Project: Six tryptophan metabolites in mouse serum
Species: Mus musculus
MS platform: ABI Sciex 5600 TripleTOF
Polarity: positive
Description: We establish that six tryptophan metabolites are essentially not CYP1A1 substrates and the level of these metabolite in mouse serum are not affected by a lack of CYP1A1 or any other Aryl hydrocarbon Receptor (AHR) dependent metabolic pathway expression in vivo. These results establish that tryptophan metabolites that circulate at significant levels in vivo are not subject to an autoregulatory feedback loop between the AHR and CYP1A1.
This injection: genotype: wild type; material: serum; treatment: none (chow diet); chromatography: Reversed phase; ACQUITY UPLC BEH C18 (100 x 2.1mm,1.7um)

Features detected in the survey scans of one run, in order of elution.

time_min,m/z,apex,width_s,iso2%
19.04,195.100,2.9e2,18,-
19.08,250.176,1.5e3,23,-
19.08,362.300,1.1e3,16,-
19.08,244.190,8.5e2,13,-
19.08,406.292,8.2e2,13,-
19.08,718.461,7.6e2,10,-
19.08,266.171,7.5e2,21,-
19.08,209.152,5.9e2,13,-
19.08,208.168,5.2e2,10,-
19.08,191.142,3.3e2,13,-
19.08,211.168,3.1e2,10,-
19.08,173.131,2.9e2,10,-
19.08,429.316,2.4e2,13,-
19.08,90.506,1.9e2,23,-
19.12,424.280,4.7e2,13,-
19.12,368.314,3.5e2,13,-
19.12,221.174,3.2e2,10,-
19.12,445.371,2.9e2,10,-
19.12,313.142,2.3e2,16,-
19.12,385.291,1.9e2,10,-
19.17,643.281,8.0e2,34,-
19.17,458.348,2.5e2,10,-
19.17,245.879,2.3e2,31,-
19.17,387.179,2.1e2,13,-
19.17,279.092,1.7e2,36,-
19.17,623.310,1.7e2,16,-
19.17,256.914,1.1e2,23,-
19.17,325.269,1.1e2,10,-
19.17,79.996,1.1e2,23,-
19.21,307.261,1.8e3,13,-
19.21,603.289,1.0e3,31,-
19.21,331.210,2.8e2,18,-
19.21,393.208,2.6e2,13,-
19.21,622.302,2.3e2,16,-
19.21,398.185,2.0e2,16,-
19.21,261.130,1.8e2,16,-
19.21,215.088,1.8e2,13,-
19.21,239.087,1.6e2,28,-
19.25,331.261,6.9e2,16,-
19.30,60.044,5.3e2,73,-
19.30,55.008,2.1e2,23,-
19.30,146.979,9.9e1,13,-
19.30,74.060,7.3e1,16,-
19.30,378.182,7.2e1,16,-
19.30,361.179,6.9e1,10,-
19.30,248.879,6.8e1,10,-
19.34,144.981,1.9e2,36,-
19.34,67.022,4.4e1,10,-
19.34,80.940,4.1e1,13,-
19.38,674.211,8.2e1,13,-
19.38,361.234,6.3e1,13,-
19.38,130.007,5.4e1,10,-
19.43,68.495,5.7e1,13,-
19.43,171.100,5.3e1,10,-
19.51,212.880,9.5e2,13,-
19.51,312.806,4.8e2,13,-
19.51,353.833,3.9e2,13,-
19.51,313.812,3.4e2,21,-
19.51,189.864,1.7e2,21,-
19.56,241.883,2.4e3,23,-
19.56,253.907,9.1e2,13,-
19.56,213.887,6.8e2,21,-
19.56,360.806,5.5e2,13,-
19.56,371.835,4.7e2,16,-
19.56,290.857,4.2e2,18,-
19.56,331.885,4.1e2,16,-
19.56,401.741,3.8e2,18,-
19.56,239.887,3.2e2,21,-
19.56,209.940,3.0e2,26,-
19.56,309.203,2.6e2,23,-
19.56,135.925,2.4e2,8,-
19.56,245.854,2.2e2,18,-
19.56,336.127,1.7e2,8,-
19.56,430.734,1.6e2,10,-
19.56,225.911,1.5e2,41,-
19.56,174.955,1.1e2,13,-
19.60,370.835,1.0e3,21,-
19.60,479.708,4.8e2,18,-
19.60,348.781,3.6e2,16,-
19.60,368.839,2.5e2,21,-
19.60,252.828,2.4e2,16,-
19.60,477.713,2.2e2,26,-
19.60,234.095,2.0e2,8,-
19.60,184.960,1.6e2,16,-
19.60,297.834,1.4e2,16,-
19.60,371.313,9.6e1,28,-
19.64,295.851,7.2e2,21,-
19.64,283.825,4.7e2,13,-
19.64,560.682,4.4e2,16,-
19.64,402.807,2.7e2,23,-
19.64,286.881,2.0e2,21,-
19.64,116.973,1.9e2,18,-
19.64,504.727,1.5e2,16,-
19.64,137.963,1.3e2,44,-
19.68,301.887,4.3e2,28,-
19.68,149.955,3.7e2,21,-
19.68,155.001,1.5e2,18,-
19.73,356.280,3.1e2,21,-
19.77,455.786,2.9e2,13,-
19.77,252.870,2.3e2,13,-
19.77,558.679,1.7e2,13,-
19.81,435.718,2.3e2,18,-
